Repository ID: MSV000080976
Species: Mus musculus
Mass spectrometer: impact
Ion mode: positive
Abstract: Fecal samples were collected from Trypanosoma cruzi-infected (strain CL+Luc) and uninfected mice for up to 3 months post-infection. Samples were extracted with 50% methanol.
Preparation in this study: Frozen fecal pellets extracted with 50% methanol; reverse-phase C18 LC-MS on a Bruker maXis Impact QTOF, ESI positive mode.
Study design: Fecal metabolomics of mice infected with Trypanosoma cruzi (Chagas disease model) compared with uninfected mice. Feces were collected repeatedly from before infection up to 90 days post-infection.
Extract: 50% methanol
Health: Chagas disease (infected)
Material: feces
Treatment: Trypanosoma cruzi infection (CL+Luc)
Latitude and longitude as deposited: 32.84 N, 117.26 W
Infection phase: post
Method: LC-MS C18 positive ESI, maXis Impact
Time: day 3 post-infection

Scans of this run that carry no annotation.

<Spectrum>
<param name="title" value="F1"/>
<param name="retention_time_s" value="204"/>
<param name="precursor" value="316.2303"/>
<productMz>85.0325 86.1019 87.1044 109.1062 110.0756 120.0860 132.1066 157.1372 158.1391 185.1332</productMz>
<rel_int>6.3 100.0 11.2 31.3 6.4 6.8 5.3 68.9 6.6 4.9</rel_int>
</Spectrum>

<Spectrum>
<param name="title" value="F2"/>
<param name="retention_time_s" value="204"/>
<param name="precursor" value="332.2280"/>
<productMz>86.1015 110.0762 120.0861 128.1116 130.0913 132.1031 136.0780 159.0967 171.1541 173.1323</productMz>
<rel_int>55.5 10.8 16.0 13.9 8.6 11.2 10.3 9.5 10.6 100.0</rel_int>
</Spectrum>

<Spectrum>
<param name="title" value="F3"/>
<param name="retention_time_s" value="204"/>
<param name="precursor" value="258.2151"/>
<productMz>84.0861 102.0965 110.0769 120.0855 123.1213 133.1038 222.1888 223.1897 240.1985 241.2003</productMz>
<rel_int>8.3 9.5 8.9 10.9 6.7 5.0 43.4 7.2 100.0 10.7</rel_int>
</Spectrum>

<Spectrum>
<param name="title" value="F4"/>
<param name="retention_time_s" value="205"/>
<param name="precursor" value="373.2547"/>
<productMz>84.0499 86.1017 129.0697 132.1072 169.1387 196.1474 197.1322 214.1607 242.1522 243.1357</productMz>
<rel_int>28.3 96.0 33.4 31.3 23.7 98.7 100.0 42.6 54.8 43.2</rel_int>
</Spectrum>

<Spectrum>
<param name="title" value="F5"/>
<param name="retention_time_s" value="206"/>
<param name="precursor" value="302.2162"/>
<productMz>84.0864 86.1019 102.0965 107.0540 120.0845 129.1057 132.1066 143.1223 202.1083 218.1579</productMz>
<rel_int>12.0 100.0 15.8 19.1 10.2 9.1 19.7 63.8 7.9 11.9</rel_int>
</Spectrum>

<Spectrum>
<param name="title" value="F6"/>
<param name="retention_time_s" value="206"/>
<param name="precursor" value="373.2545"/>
<productMz>84.0495 86.1019 131.1225 132.1063 196.1470 197.1325 214.1587 225.1278 242.1531 243.1372</productMz>
<rel_int>26.8 100.0 38.3 32.1 46.0 74.0 23.6 18.1 92.4 68.3</rel_int>
</Spectrum>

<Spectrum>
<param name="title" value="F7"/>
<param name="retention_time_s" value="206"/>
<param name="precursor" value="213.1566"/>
<productMz>79.0590 83.0525 91.0595 93.0746 105.0496 107.0906 133.1055 135.1211 136.1262 149.1371</productMz>
<rel_int>15.0 5.2 5.6 34.4 5.0 16.3 11.8 100.0 7.9 5.8</rel_int>
</Spectrum>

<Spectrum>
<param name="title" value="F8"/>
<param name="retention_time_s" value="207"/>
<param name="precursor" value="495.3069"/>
<productMz>155.1226 229.1582 237.1269 265.0957 452.2568 466.2708 467.2750 478.2687 493.2827 495.2995</productMz>
<rel_int>17.5 19.5 10.0 15.1 9.8 27.2 10.7 13.2 25.5 100.0</rel_int>
</Spectrum>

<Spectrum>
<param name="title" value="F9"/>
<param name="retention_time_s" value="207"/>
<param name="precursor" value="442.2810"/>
<productMz>72.0868 107.0541 205.1375 206.1215 207.1247 220.1370 276.2106 277.1950 294.2209 425.2464</productMz>
<rel_int>4.7 11.1 17.9 100.0 14.0 7.3 12.9 17.2 11.7 9.0</rel_int>
</Spectrum>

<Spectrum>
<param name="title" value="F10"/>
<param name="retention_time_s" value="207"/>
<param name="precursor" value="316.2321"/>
<productMz>86.1018 110.0758 120.0873 132.1064 133.1071 146.0632 157.1380 158.1412 188.0740 203.1431</productMz>
<rel_int>100.0 6.3 6.8 28.8 4.8 7.8 45.4 5.4 13.6 11.5</rel_int>
</Spectrum>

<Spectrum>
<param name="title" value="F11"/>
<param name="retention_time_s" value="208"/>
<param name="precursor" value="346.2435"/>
<productMz>74.0672 86.1018 101.0756 132.1072 142.1279 143.1224 187.1485 188.1532 215.1422 233.1543</productMz>
<rel_int>11.8 65.7 11.3 22.2 29.5 13.6 100.0 16.8 12.8 25.4</rel_int>
</Spectrum>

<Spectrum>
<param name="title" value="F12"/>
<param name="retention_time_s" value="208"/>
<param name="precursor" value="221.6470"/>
<productMz>72.0862 100.0806 105.0486 107.0542 108.0571 121.0689 134.0646 144.0490 162.0592 206.1220</productMz>
<rel_int>3.3 3.0 3.4 100.0 7.5 4.7 3.0 6.0 26.9 19.4</rel_int>
</Spectrum>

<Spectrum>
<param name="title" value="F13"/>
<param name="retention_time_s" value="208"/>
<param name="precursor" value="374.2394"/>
<productMz>84.0495 86.1023 102.0597 116.0753 120.0846 132.1068 197.1326 215.1427 242.1550 243.1387</productMz>
<rel_int>19.6 100.0 15.5 16.6 22.3 32.1 62.7 67.2 14.6 30.1</rel_int>
</Spectrum>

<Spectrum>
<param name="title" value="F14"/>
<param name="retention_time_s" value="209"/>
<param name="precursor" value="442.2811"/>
<productMz>72.0872 107.0541 205.1376 206.1217 207.1248 220.1370 276.2107 277.1950 294.2211 425.2471</productMz>
<rel_int>5.2 11.7 18.0 100.0 14.4 7.3 10.9 15.7 10.2 7.7</rel_int>
</Spectrum>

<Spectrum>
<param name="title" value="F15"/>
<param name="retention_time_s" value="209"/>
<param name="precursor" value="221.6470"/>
<productMz>107.0541 108.0577 116.0540 121.0697 134.0645 144.0493 148.0448 162.0594 163.0618 206.1215</productMz>
<rel_int>96.9 9.5 7.5 4.6 12.4 16.0 5.2 100.0 8.9 24.4</rel_int>
</Spectrum>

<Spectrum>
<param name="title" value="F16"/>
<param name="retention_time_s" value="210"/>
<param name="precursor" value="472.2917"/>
<productMz>137.0641 205.1370 206.1213 235.1479 236.1319 237.1348 277.1956 306.2210 307.2036 455.2578</productMz>
<rel_int>22.3 15.1 100.0 18.7 96.6 15.9 17.0 17.2 14.3 18.7</rel_int>
</Spectrum>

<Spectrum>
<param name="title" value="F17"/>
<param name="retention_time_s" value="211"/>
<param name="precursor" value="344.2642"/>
<productMz>70.0714 72.0867 86.1019 110.0751 183.1537 185.1689 186.1724 229.1575 237.1372 245.1883</productMz>
<rel_int>8.3 24.0 100.0 9.4 13.3 67.2 7.7 12.1 12.3 13.2</rel_int>
</Spectrum>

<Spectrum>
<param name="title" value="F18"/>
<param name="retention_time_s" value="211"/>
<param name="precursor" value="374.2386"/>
<productMz>86.1021 102.0605 110.0760 116.0763 120.0847 132.1061 136.0799 197.1319 215.1447 243.1387</productMz>
<rel_int>100.0 24.0 21.0 23.8 50.2 41.9 56.7 38.0 38.5 52.9</rel_int>
</Spectrum>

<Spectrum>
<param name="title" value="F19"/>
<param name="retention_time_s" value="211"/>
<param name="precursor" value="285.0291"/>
<productMz>65.0461 84.0860 92.0548 108.0493 109.0513 110.0649 120.0620 130.0207 156.0157 157.0182</productMz>
<rel_int>3.7 3.4 69.7 100.0 4.7 8.4 3.5 10.3 94.4 5.1</rel_int>
</Spectrum>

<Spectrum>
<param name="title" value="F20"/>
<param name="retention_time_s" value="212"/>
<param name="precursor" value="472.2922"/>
<productMz>137.0641 205.1370 206.1214 235.1474 236.1318 237.1350 277.1946 306.2210 307.2050 455.2568</productMz>
<rel_int>23.0 17.1 100.0 19.0 94.2 17.0 17.1 15.0 14.8 16.2</rel_int>
</Spectrum>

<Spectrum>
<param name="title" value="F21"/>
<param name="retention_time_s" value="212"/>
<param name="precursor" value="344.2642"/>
<productMz>70.0716 72.0867 86.1016 110.0751 132.1063 185.1685 187.1477 229.1584 237.1381 245.1908</productMz>
<rel_int>19.4 21.7 100.0 15.3 9.4 52.7 10.0 25.9 17.4 8.9</rel_int>
</Spectrum>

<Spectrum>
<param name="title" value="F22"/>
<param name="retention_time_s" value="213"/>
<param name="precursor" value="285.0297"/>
<productMz>92.0548 93.0566 108.0492 109.0493 110.0657 120.0613 130.0215 156.0159 157.0175 158.0137</productMz>
<rel_int>63.0 2.7 100.0 4.1 12.7 7.1 10.0 98.5 6.1 3.2</rel_int>
</Spectrum>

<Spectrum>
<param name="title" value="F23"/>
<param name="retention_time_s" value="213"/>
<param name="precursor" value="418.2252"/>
<productMz>130.0699 132.0852 132.1052 159.0963 160.0997 170.0642 177.1064 195.0806 221.0961 289.1429</productMz>
<rel_int>38.2 35.3 10.8 100.0 13.6 45.8 11.7 12.5 15.6 21.2</rel_int>
</Spectrum>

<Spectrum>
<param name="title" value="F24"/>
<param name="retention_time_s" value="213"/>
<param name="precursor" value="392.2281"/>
<productMz>86.1018 98.1018 110.0777 120.0844 155.1212 166.0908 171.1534 199.1481 227.1468 319.1766</productMz>
<rel_int>22.8 77.1 13.3 27.9 18.6 10.7 34.6 100.0 11.4 32.5</rel_int>
</Spectrum>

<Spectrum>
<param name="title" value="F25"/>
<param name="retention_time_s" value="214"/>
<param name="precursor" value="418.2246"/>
<productMz>86.1011 130.0692 132.0853 134.0647 142.0689 159.0962 160.0992 170.0647 177.1056 289.1444</productMz>
<rel_int>15.1 38.0 53.4 15.9 15.2 100.0 15.7 50.5 18.3 17.2</rel_int>
</Spectrum>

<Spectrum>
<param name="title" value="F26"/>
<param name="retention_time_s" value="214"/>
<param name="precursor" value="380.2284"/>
<productMz>74.0665 86.1014 120.0857 142.1270 159.0947 166.0904 187.1484 221.1322 267.1378 289.2049</productMz>
<rel_int>11.3 89.6 50.3 44.5 12.5 66.3 100.0 13.8 46.7 11.9</rel_int>
</Spectrum>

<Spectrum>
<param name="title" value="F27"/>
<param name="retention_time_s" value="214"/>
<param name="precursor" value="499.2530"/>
<productMz>86.1025 110.0760 132.1064 137.0642 159.0969 235.1484 236.1320 306.2208 307.2052 324.2306</productMz>
<rel_int>16.9 29.4 16.6 17.2 16.5 18.2 100.0 17.8 21.9 15.6</rel_int>
</Spectrum>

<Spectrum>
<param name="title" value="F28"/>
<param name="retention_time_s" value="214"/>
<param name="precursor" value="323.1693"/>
<productMz>96.0878 110.0773 120.0856 124.0806 136.0804 137.0840 164.0753 165.0801 177.0601 182.0846</productMz>
<rel_int>4.0 9.2 10.5 33.3 42.6 6.4 100.0 5.0 5.6 21.4</rel_int>
</Spectrum>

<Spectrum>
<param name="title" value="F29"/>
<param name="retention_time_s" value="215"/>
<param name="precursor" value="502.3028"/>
<productMz>86.1017 137.0641 235.1468 236.1314 237.1346 250.1468 306.2205 307.2052 324.2294 485.2668</productMz>
<rel_int>6.2 22.4 17.5 100.0 15.7 6.9 15.0 19.5 11.7 9.3</rel_int>
</Spectrum>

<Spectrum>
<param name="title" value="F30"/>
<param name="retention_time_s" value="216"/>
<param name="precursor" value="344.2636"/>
<productMz>70.0714 72.0865 86.1019 132.1060 156.0820 183.1529 185.1691 213.1644 239.1289 245.1907</productMz>
<rel_int>8.7 25.1 100.0 10.0 7.6 16.6 55.5 8.3 7.9 15.7</rel_int>
</Spectrum>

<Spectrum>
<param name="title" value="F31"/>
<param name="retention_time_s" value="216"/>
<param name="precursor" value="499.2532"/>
<productMz>120.0852 137.0639 235.1484 236.1309 237.1327 250.1469 306.2188 307.2048 324.2304 485.2666</productMz>
<rel_int>7.0 22.1 18.1 100.0 10.8 7.3 14.2 15.5 14.1 14.7</rel_int>
</Spectrum>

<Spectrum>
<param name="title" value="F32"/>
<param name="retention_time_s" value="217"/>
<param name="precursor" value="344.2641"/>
<productMz>72.0867 85.0341 86.1020 95.0908 109.1058 137.1004 165.0950 185.1690 239.1317 245.1889</productMz>
<rel_int>31.5 32.5 100.0 29.5 15.2 14.9 14.8 46.9 43.8 18.8</rel_int>
</Spectrum>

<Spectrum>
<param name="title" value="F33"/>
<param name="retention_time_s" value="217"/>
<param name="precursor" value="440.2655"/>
<productMz>147.0482 148.0516 201.0590 203.1225 204.1055 206.1214 207.1243 277.1943 294.2204 323.0949</productMz>
<rel_int>100.0 9.3 11.0 9.2 44.8 80.3 9.6 30.4 39.0 10.2</rel_int>
</Spectrum>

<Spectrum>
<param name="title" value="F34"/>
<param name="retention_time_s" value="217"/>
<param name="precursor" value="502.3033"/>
<productMz>86.1019 110.0755 120.0849 137.0636 206.1206 236.1316 245.1541 306.2203 307.2065 485.2659</productMz>
<rel_int>22.5 18.4 22.6 19.9 16.8 100.0 15.6 16.7 17.7 17.7</rel_int>
</Spectrum>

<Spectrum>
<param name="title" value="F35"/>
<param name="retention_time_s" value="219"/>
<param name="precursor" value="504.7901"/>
<productMz>86.1019 110.0758 120.0850 137.0644 229.1581 236.1315 249.1253 250.1462 485.2670 502.2931</productMz>
<rel_int>21.1 30.3 40.9 21.0 100.0 65.6 13.4 14.9 28.9 42.7</rel_int>
</Spectrum>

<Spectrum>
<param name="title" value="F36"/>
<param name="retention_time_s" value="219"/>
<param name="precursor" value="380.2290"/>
<productMz>86.1019 101.0760 110.0762 120.0854 142.1275 143.1239 166.0905 187.1485 188.1512 221.1301</productMz>
<rel_int>19.4 12.0 12.5 34.7 13.5 13.6 8.9 100.0 12.7 19.3</rel_int>
</Spectrum>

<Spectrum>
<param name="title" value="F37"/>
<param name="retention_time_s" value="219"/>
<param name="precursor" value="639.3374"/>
<productMz>116.0752 263.1419 265.1572 279.1371 293.1522 295.1683 313.1789 323.1636 331.1897 341.1723</productMz>
<rel_int>37.5 100.0 31.7 27.1 33.1 51.7 53.1 44.0 46.5 34.4</rel_int>
</Spectrum>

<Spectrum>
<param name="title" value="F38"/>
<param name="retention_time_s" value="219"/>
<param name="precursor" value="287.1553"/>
<productMz>92.0550 93.0761 108.0488 120.0863 121.0676 130.0705 143.0920 156.0144 158.0662 215.1292</productMz>
<rel_int>10.5 12.0 20.1 13.6 7.1 7.7 8.8 26.1 6.9 100.0</rel_int>
</Spectrum>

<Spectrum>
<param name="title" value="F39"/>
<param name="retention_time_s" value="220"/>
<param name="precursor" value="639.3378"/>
<productMz>116.0751 218.1058 236.1161 263.1424 265.1572 295.1683 313.1793 323.1635 331.1889 341.1735</productMz>
<rel_int>37.7 31.5 32.4 100.0 36.0 55.4 63.0 39.0 45.4 34.8</rel_int>
</Spectrum>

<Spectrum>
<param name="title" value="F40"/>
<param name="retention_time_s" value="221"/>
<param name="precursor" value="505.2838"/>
<productMz>70.0712 86.1019 120.0855 229.1583 230.1600 236.1317 249.1267 279.1368 485.2686 502.2918</productMz>
<rel_int>13.1 14.9 42.0 100.0 11.9 34.2 17.3 24.9 10.8 11.0</rel_int>
</Spectrum>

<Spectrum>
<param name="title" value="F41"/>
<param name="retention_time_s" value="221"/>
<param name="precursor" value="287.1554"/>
<productMz>84.0851 92.0559 95.0909 107.0910 109.0702 156.0187 158.0654 175.1131 215.1293 216.1339</productMz>
<rel_int>3.2 3.1 4.2 3.0 2.4 2.6 7.1 2.5 100.0 9.0</rel_int>
</Spectrum>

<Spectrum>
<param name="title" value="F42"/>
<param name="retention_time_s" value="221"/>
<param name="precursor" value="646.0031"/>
<productMz>86.1021 130.0553 147.0808 169.1371 185.1682 187.1477 215.1433 229.1581 244.1333 245.1357</productMz>
<rel_int>17.9 10.4 29.0 10.7 21.7 13.3 11.2 23.1 100.0 17.2</rel_int>
</Spectrum>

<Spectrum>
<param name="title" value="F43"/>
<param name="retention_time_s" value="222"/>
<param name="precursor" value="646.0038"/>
<productMz>86.1020 130.0541 147.0805 169.1365 185.1687 187.1482 215.1424 229.1582 244.1324 245.1358</productMz>
<rel_int>20.7 12.4 33.2 12.1 21.7 15.5 12.6 29.7 100.0 12.7</rel_int>
</Spectrum>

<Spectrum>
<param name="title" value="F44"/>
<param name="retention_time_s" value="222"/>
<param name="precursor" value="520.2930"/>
<productMz>86.1025 116.0757 120.0853 173.1331 201.1269 211.1485 229.1592 239.1435 257.1531 263.1427</productMz>
<rel_int>60.2 58.3 74.3 93.3 65.1 100.0 34.3 44.3 29.0 69.0</rel_int>
</Spectrum>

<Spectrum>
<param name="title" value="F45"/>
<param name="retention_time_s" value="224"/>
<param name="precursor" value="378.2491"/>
<productMz>72.0877 86.1018 104.0591 110.0761 120.0856 166.0896 172.1195 176.1103 185.1684 217.1409</productMz>
<rel_int>12.2 100.0 13.3 12.1 56.8 15.0 23.9 21.0 54.3 19.6</rel_int>
</Spectrum>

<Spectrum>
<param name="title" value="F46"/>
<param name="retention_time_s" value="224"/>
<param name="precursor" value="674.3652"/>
<productMz>70.0708 86.1017 120.0869 186.0905 199.1849 215.1431 229.1583 230.1571 323.0929 439.1884</productMz>
<rel_int>12.8 15.0 12.1 20.0 13.6 12.5 100.0 10.8 11.4 23.9</rel_int>
</Spectrum>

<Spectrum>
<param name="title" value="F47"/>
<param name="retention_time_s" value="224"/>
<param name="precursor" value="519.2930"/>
<productMz>86.1019 116.0748 118.0904 120.0850 211.1482 229.1589 231.1737 239.1429 259.1669 263.1429</productMz>
<rel_int>20.5 55.9 83.2 57.2 48.1 26.9 100.0 27.5 31.5 68.2</rel_int>
</Spectrum>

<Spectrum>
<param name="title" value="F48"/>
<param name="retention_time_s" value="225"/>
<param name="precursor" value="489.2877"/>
<productMz>86.1031 116.0756 120.0855 136.0800 145.0652 171.1537 199.1482 227.1454 229.1593 263.1413</productMz>
<rel_int>29.2 22.4 55.8 30.7 83.7 24.7 100.0 30.9 20.0 28.2</rel_int>
</Spectrum>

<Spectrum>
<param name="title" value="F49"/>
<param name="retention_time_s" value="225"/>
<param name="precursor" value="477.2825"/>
<productMz>86.1021 116.0757 120.0854 187.1481 188.1514 215.1429 216.1435 263.1430 264.1443 354.2304</productMz>
<rel_int>10.3 30.1 49.2 100.0 11.3 27.4 5.9 31.7 6.7 8.0</rel_int>
</Spectrum>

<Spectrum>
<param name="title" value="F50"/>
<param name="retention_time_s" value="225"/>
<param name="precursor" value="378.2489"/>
<productMz>70.0722 86.1021 120.0860 121.0895 176.1119 187.1485 193.1271 217.1378 233.1642 263.1420</productMz>
<rel_int>16.9 34.1 100.0 11.2 11.6 9.0 9.8 10.8 13.9 20.7</rel_int>
</Spectrum>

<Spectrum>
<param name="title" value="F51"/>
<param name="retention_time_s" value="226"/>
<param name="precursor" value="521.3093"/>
<productMz>100.0809 116.0750 118.0910 120.0859 211.1485 229.1584 231.1739 239.1436 259.1686 263.1424</productMz>
<rel_int>23.3 61.6 99.6 63.9 57.8 27.0 100.0 32.3 37.0 72.7</rel_int>
</Spectrum>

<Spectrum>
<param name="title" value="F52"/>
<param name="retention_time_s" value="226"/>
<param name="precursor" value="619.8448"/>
<productMz>86.1019 120.0844 156.0809 173.1308 201.1275 263.1436 295.1688 540.0046 577.3110 578.3118</productMz>
<rel_int>80.1 81.6 49.9 70.5 47.4 100.0 50.0 76.5 94.1 47.0</rel_int>
</Spectrum>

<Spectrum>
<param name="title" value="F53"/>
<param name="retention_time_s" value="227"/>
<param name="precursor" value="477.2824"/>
<productMz>86.1020 116.0752 120.0856 121.0884 142.1264 187.1483 188.1512 215.1425 263.1417 264.1464</productMz>
<rel_int>10.2 32.2 39.4 4.9 4.8 100.0 10.5 26.5 26.9 6.3</rel_int>
</Spectrum>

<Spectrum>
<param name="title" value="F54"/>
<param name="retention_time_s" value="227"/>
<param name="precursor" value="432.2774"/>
<productMz>86.1017 136.0802 159.0962 187.1119 215.1064 216.1276 249.1633 260.2004 279.0999 378.1682</productMz>
<rel_int>53.7 100.0 53.5 29.8 35.3 42.9 19.8 22.7 56.3 27.6</rel_int>
</Spectrum>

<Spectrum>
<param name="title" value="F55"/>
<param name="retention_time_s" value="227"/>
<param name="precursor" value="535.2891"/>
<productMz>116.0752 120.0859 132.0704 225.1629 245.1531 246.1558 253.1578 263.1427 264.1463 273.1481</productMz>
<rel_int>45.1 41.5 49.3 28.6 100.0 13.5 17.4 66.3 11.9 38.3</rel_int>
</Spectrum>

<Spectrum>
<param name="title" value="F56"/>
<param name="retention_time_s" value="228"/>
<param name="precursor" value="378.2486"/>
<productMz>72.0863 86.1018 120.0855 121.0883 172.1195 185.1697 217.1402 219.1501 263.1411 279.1737</productMz>
<rel_int>7.5 16.7 100.0 11.6 13.8 7.7 12.3 14.0 7.8 14.7</rel_int>
</Spectrum>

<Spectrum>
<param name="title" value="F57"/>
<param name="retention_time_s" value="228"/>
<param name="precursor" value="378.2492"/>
<productMz>72.0860 86.1017 120.0856 121.0887 166.0906 172.1200 185.1692 217.1400 219.1514 279.1719</productMz>
<rel_int>14.0 41.5 100.0 10.0 10.6 11.9 24.2 10.3 14.2 16.7</rel_int>
</Spectrum>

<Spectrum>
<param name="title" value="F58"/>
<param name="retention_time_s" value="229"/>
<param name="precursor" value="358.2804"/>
<productMz>86.1022 87.1056 103.0587 105.0746 109.1057 110.0761 120.0857 132.1051 199.1840 245.1885</productMz>
<rel_int>100.0 4.6 4.2 5.9 4.9 5.0 4.6 4.8 37.4 16.8</rel_int>
</Spectrum>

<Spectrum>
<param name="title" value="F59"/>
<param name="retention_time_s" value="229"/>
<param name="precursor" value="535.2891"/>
<productMz>86.1030 116.0750 120.0853 130.0905 132.0699 225.1629 245.1529 253.1586 263.1419 273.1479</productMz>
<rel_int>20.4 42.7 46.3 19.4 62.7 24.1 100.0 21.2 60.4 44.6</rel_int>
</Spectrum>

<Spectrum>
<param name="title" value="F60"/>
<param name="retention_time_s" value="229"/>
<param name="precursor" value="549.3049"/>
<productMz>100.0814 116.0756 120.0853 146.0854 239.1784 259.1680 260.1713 263.1429 267.1738 287.1625</productMz>
<rel_int>12.7 29.4 23.3 100.0 26.6 66.0 8.6 49.3 9.5 34.6</rel_int>
</Spectrum>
